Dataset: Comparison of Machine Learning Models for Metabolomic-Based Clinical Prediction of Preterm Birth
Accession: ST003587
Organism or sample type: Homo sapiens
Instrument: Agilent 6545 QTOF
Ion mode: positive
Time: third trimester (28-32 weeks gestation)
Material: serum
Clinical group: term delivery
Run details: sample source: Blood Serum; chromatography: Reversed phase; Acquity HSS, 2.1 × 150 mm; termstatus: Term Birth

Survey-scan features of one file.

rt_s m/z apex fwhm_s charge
492 244.638 8.3e2 4 2
492 140.068 7.8e2 19 -
493 179.143 1.7e3 4 -
493 630.386 7.0e2 10 2
493 302.305 2.0e3 4 1
493 265.176 1.3e3 5 -
494 219.135 2.6e3 5 -
494 558.419 7.4e2 8 -
494 357.224 6.8e2 7 -
494 606.382 1.6e3 7 -
494 586.862 7.4e2 10 -
494 309.130 1.6e3 4 -
495 213.148 1.2e3 4 -
495 231.159 1.0e3 3 -
495 264.096 8.3e2 4 -
495 153.127 5.5e2 5 -
495 253.140 3.0e3 3 1
495 176.142 2.1e3 4 -
495 155.570 1.8e3 4 2
495 418.253 7.3e2 13 -
495 269.105 7.1e2 3 -
495 275.122 1.8e3 4 -
495 586.360 1.0e3 11 -
495 316.188 7.3e2 4 -
496 405.187 4.2e3 4 1
496 387.179 2.1e3 3 1
496 404.206 1.3e3 4 -
496 608.374 9.3e2 11 -
496 323.146 6.3e2 7 -
496 425.135 1.4e3 3 1
496 239.162 6.3e2 6 -
496 440.266 5.9e2 11 -
497 343.208 1.1e3 10 -
497 542.835 7.8e2 10 -
497 237.148 6.4e2 9 -
497 329.193 5.3e2 4 -
497 351.215 4.1e3 3 -
497 291.206 1.0e3 4 -
497 269.208 8.4e2 5 -
498 347.180 1.4e3 4 -
498 259.130 3.8e3 8 1
498 191.599 2.4e3 3 2
498 542.334 1.3e3 11 -
498 564.347 1.3e3 10 2
498 295.151 1.0e3 7 -
498 171.085 8.7e2 4 -
498 335.182 1.0e3 5 -
498 341.163 8.7e2 4 -
498 374.226 7.1e2 15 -
499 520.320 1.5e3 10 -
499 262.178 7.9e2 4 -
500 253.177 1.9e3 6 -
500 280.190 8.0e2 5 -
500 126.075 5.8e2 3 -
500 305.208 1.1e3 6 -
500 198.185 8.6e2 3 -
501 275.161 2.4e3 12 -
501 637.411 1.9e3 14 1
501 681.437 1.1e3 14 -
501 396.240 8.4e2 10 -
501 498.809 7.4e2 10 2
501 520.822 7.2e2 12 2
501 321.202 5.5e2 35 -
502 235.130 8.3e2 4 -
502 412.319 5.9e2 5 -
502 279.193 2.2e3 7 -
502 498.308 1.3e3 12 -
502 191.106 6.0e2 4 -
502 233.591 7.7e2 5 -
503 311.146 4.6e3 7 1
503 224.604 2.4e3 4 -
503 476.185 1.0e3 3 -
503 414.284 9.7e2 3 -
503 459.195 7.8e2 4 -
503 255.157 7.0e2 4 -
503 407.182 3.7e3 3 1
503 175.111 8.4e2 3 -
503 333.166 8.3e2 4 -
503 342.176 7.0e2 3 -
503 449.166 5.6e2 4 -
503 221.117 1.5e3 3 -
503 388.200 1.3e3 3 2
503 453.178 1.3e3 4 -
503 232.590 1.1e3 4 2
503 208.065 8.8e2 4 -
503 281.172 8.5e2 12 -
504 262.144 2.0e3 4 -
504 178.581 1.6e3 4 2
504 476.295 1.4e3 11 -
504 199.094 9.7e2 5 -
504 225.105 6.4e2 4 -
504 161.096 5.3e2 5 -
504 339.153 2.0e3 4 -
504 315.135 1.9e3 3 2
504 333.136 5.5e2 4 -
504 367.171 2.2e3 3 1
504 233.153 1.3e3 4 -
504 208.099 7.8e2 4 -
504 114.502 7.4e2 4 -
504 278.117 5.6e2 3 -
505 269.172 2.3e3 4 -
505 102.994 8.1e2 3 -
505 159.525 7.8e2 4 -
505 180.038 5.4e2 5 -
505 593.385 2.9e3 12 1
505 242.070 2.1e3 3 2
505 121.028 9.6e2 4 -
505 340.023 9.3e2 4 -
505 137.523 6.4e2 4 -
505 231.136 5.7e2 4 -
505 307.048 3.0e3 4 1
505 172.052 2.2e3 4 2
505 324.038 6.6e2 4 -
505 181.039 6.3e2 4 -
506 476.796 5.7e2 13 -
506 325.161 1.1e3 4 -
506 549.360 4.6e3 10 1
506 379.208 8.8e2 4 -
507 544.404 7.0e2 13 -
507 209.118 6.6e2 3 -
507 251.127 8.3e2 4 -
507 179.107 6.3e2 3 -
507 417.247 7.9e2 4 -
508 437.192 2.2e3 3 1
508 454.282 1.1e3 12 -
508 445.198 8.8e2 11 -
508 397.219 6.7e2 5 -
508 130.966 1.4e3 116 -
509 500.378 9.2e2 11 1
509 228.101 7.0e2 4 -
509 432.268 8.3e2 11 2
509 410.255 5.6e2 11 -
510 333.203 2.4e3 3 1
510 561.359 1.7e3 7 -
510 219.175 9.1e2 4 -
510 158.962 4.4e3 127 1
510 337.162 1.2e3 3 1
510 456.352 1.0e3 9 -
511 363.177 2.0e3 4 1
511 462.311 1.6e3 9 -
512 339.177 3.0e3 4 1
512 489.302 1.7e3 6 1
512 231.136 2.6e3 4 1
512 122.096 1.7e3 5 -
513 121.088 1.9e3 4 -
513 306.209 9.7e2 5 -
513 297.176 7.3e2 4 -
513 659.406 5.5e2 12 2
514 269.208 2.0e3 3 1
514 305.208 3.8e3 8 -
515 418.285 1.8e3 9 -
515 615.381 7.9e2 12 -
515 186.186 7.5e2 7 -
515 315.156 6.5e2 5 -
516 321.167 2.3e3 4 -
516 249.146 1.1e3 4 -
516 415.210 7.1e2 3 -
516 453.166 5.3e2 3 -
516 323.145 1.2e3 4 -
517 469.287 1.1e3 12 -
517 491.299 7.9e2 14 2
517 563.339 7.5e2 9 1
517 593.870 5.8e2 11 -
517 305.172 5.3e2 12 -
518 195.583 7.0e2 4 -
518 353.193 5.5e2 5 -
519 329.004 7.6e2 6 -
519 98.984 6.2e2 7 -
519 350.986 1.9e3 5 -
519 289.177 8.9e2 4 -
519 519.312 8.2e2 11 -
519 327.007 7.4e2 5 -
519 348.989 2.1e3 5 -
519 239.125 1.6e3 4 -
519 352.983 5.4e2 4 -
520 125.986 1.7e3 132 -
520 447.274 1.5e3 12 2
520 235.166 1.6e3 9 -
520 269.172 1.4e3 4 -
520 571.355 9.0e2 11 -
520 422.783 6.7e2 12 -
521 425.260 1.5e3 13 -
521 339.213 1.1e3 4 -
521 221.151 4.0e3 8 -
521 255.195 8.3e2 8 -
521 164.078 7.2e2 4 -
521 327.156 7.0e2 4 -
521 571.856 5.5e2 10 -
521 237.184 5.4e2 7 -
522 184.591 1.5e3 3 -
522 444.796 6.2e2 13 -
522 271.189 1.0e3 4 -
522 345.202 6.7e2 5 -
522 361.257 2.8e3 3 1
522 425.762 7.4e2 12 -
522 503.318 5.5e2 9 -
523 343.247 2.9e3 4 1
523 200.106 1.2e3 4 -
523 257.175 1.2e3 4 -
523 258.279 5.4e2 7 -
523 277.141 1.3e3 5 -
523 664.423 1.1e3 6 -
523 783.505 7.2e2 12 -
524 527.329 8.7e2 12 -
524 363.177 2.8e3 4 1
524 293.136 1.0e3 4 -
524 324.216 9.3e2 3 -
524 475.286 7.9e2 10 -
524 265.141 7.3e2 5 -
524 179.107 7.7e2 4 -
524 400.769 7.2e2 11 -
525 195.583 2.1e3 4 -
525 304.299 6.6e2 5 -
525 355.148 6.0e2 4 -
526 403.248 1.9e3 12 2
526 188.070 6.2e2 3 -
526 381.234 2.1e3 12 -
527 622.420 1.5e3 8 1
527 505.317 7.9e2 11 2
527 739.479 1.2e3 12 1
527 527.830 6.4e2 10 -
528 329.229 3.9e3 5 1
528 398.240 4.4e3 3 1
528 386.252 1.5e3 3 1
528 237.146 6.4e2 6 -
528 221.117 5.3e2 3 -
528 407.182 1.5e3 3 1
528 351.215 1.4e3 3 -
528 369.226 7.5e2 4 -
528 459.292 5.8e2 6 -
529 295.153 1.0e3 4 -
529 313.164 1.0e3 4 -
529 696.457 7.9e2 14 -
529 381.737 7.2e2 13 -
529 490.290 5.4e2 7 -
529 468.307 1.4e3 4 1
529 235.109 6.9e2 4 -
530 431.261 1.4e3 5 1
530 331.141 5.4e2 4 -
530 279.156 1.2e3 8 -
530 357.203 1.1e3 4 -
530 777.393 1.4e3 3 1
530 163.586 1.4e3 4 -
531 432.252 8.3e2 4 -
531 404.218 6.5e2 3 -
531 172.169 2.0e3 4 -
531 181.076 9.7e2 3 -
531 299.221 6.9e2 3 -
531 795.358 6.2e2 2 -
531 194.118 4.4e3 5 1
531 695.454 2.7e3 12 -
531 233.587 1.4e3 4 2
531 160.562 1.0e3 3 -
531 254.100 8.3e2 4 -
531 425.148 6.1e2 4 -
532 234.148 8.0e2 5 -
532 142.976 5.8e2 107 -
532 359.221 6.8e2 12 -
533 651.428 4.3e3 11 -
533 483.302 5.8e2 13 -
533 646.472 7.2e2 10 -
534 274.180 1.1e3 5 -
534 564.347 7.0e2 13 -
534 267.192 8.4e2 4 -
535 652.430 1.2e3 10 1
535 325.161 2.3e3 5 1
535 296.162 2.1e3 5 1
535 363.177 1.3e3 5 -
535 449.213 6.2e2 5 -
535 542.836 6.1e2 13 -
535 247.167 3.5e3 5 1
535 319.187 2.4e3 11 -
535 267.156 1.1e3 3 -
535 317.172 9.5e2 6 -
536 251.198 2.3e3 5 1
536 285.107 1.6e3 3 -
536 276.195 1.3e3 3 -
536 215.095 7.1e2 4 -
536 351.177 6.3e2 5 -
536 289.138 1.1e3 2 -
536 90.976 7.7e2 3 -
536 283.151 6.8e2 5 -
536 243.090 6.1e2 4 -
536 271.086 3.0e3 4 1
536 411.203 2.1e3 3 1
536 281.208 1.7e3 4 -
536 278.209 1.4e3 5 -
536 353.193 1.2e3 4 -
536 569.328 1.1e3 3 1
536 238.111 9.2e2 4 -
536 226.951 8.0e2 2 -
536 285.145 7.9e2 4 -
536 203.102 6.2e2 3 -
536 306.206 6.2e2 3 -
537 323.146 2.7e3 8 1
537 341.156 1.6e3 6 -
537 602.446 1.1e3 10 1
537 297.110 7.9e2 4 -
537 331.150 6.7e2 3 -
537 78.998 6.2e2 132 -
537 324.217 5.5e2 2 -
537 197.084 5.3e2 3 -
537 447.196 8.7e2 2 -
537 333.166 6.5e2 4 -
538 497.271 3.7e3 4 1
538 241.177 2.0e3 4 -
538 380.255 1.3e3 7 -
538 542.333 9.3e2 14 -
538 420.258 8.2e2 3 -
538 323.182 6.8e2 6 -
538 157.083 6.5e2 111 -
538 249.182 6.0e2 8 -
538 465.245 5.8e2 3 -
538 319.150 5.7e2 2 -
538 209.189 1.7e3 4 -
538 608.404 1.7e3 11 -
539 395.230 1.1e3 4 -
539 191.179 7.3e2 4 -
539 303.192 5.9e2 7 -
539 227.083 1.1e3 5 -
539 261.145 8.6e2 5 -
539 520.822 8.4e2 10 -
539 518.325 1.1e3 3 -
539 281.137 7.6e2 3 -
539 473.264 5.6e2 5 -
540 494.252 1.8e3 3 1
540 119.086 1.6e3 3 -
540 517.843 7.0e2 11 -
540 622.388 6.3e2 13 2
540 846.440 5.4e2 2 -
540 234.148 4.4e3 3 -
540 520.321 1.4e3 13 -
540 514.315 1.2e3 4 -
540 188.143 1.1e3 4 -
540 135.080 6.8e2 3 -
540 558.419 1.4e3 10 -
541 564.378 2.1e3 10 -
541 495.830 8.9e2 12 -
541 187.586 1.2e3 4 -
541 295.189 2.3e3 4 1
542 490.289 4.1e3 4 1
542 253.631 2.8e3 4 2
542 298.177 6.4e2 4 -
542 569.328 8.4e2 3 -
542 255.193 7.6e2 4 -
542 321.203 5.8e2 13 -
542 498.308 2.1e3 12 2
542 297.240 7.4e2 3 -
543 186.185 5.9e2 6 -
543 474.319 5.9e2 15 -
543 600.376 5.7e2 12 -
543 239.162 6.6e2 4 -
544 224.143 1.4e3 4 -
544 122.096 1.9e3 6 -
544 473.817 9.7e2 13 -
545 619.401 1.1e3 8 1
545 134.096 5.6e2 6 -
545 520.352 2.4e3 10 1
545 121.088 1.5e3 6 -
545 275.161 9.5e2 7 -
545 451.804 1.3e3 12 -
545 292.190 6.6e2 6 -
546 547.344 1.2e3 7 -
546 578.362 6.2e2 12 -
546 476.295 2.9e3 12 2
546 279.192 1.2e3 8 -
546 454.783 1.7e3 12 -
546 452.305 6.7e2 10 -
547 251.163 1.4e3 3 -
547 405.224 6.3e2 4 -
547 274.179 6.4e2 4 -
547 454.282 3.9e3 13 1
548 220.133 5.4e2 3 -
548 276.195 3.7e3 4 1
548 198.601 8.7e2 4 -
548 323.146 3.4e3 4 1
548 514.394 1.5e3 10 -
548 307.223 1.3e3 7 1
548 335.218 7.6e2 17 -
548 556.349 5.5e2 11 -
549 329.207 6.1e2 8 -
549 411.197 6.0e2 11 -
549 494.323 2.3e3 5 1
549 266.638 7.7e2 4 -
549 637.394 6.6e2 13 2
550 432.770 1.7e3 13 -
550 540.305 2.4e3 4 1
550 278.639 2.0e3 4 2
550 429.791 1.3e3 12 2
550 445.198 5.7e2 15 -
550 425.214 1.9e3 5 1
550 516.305 8.3e2 5 -
551 335.161 3.0e3 3 1
551 432.269 4.0e3 13 1
551 615.381 9.4e2 13 -
551 841.547 6.9e2 12 1
552 365.171 1.2e3 4 1
552 495.190 2.2e3 3 1
552 470.367 1.4e3 8 -
552 540.247 8.3e2 4 -
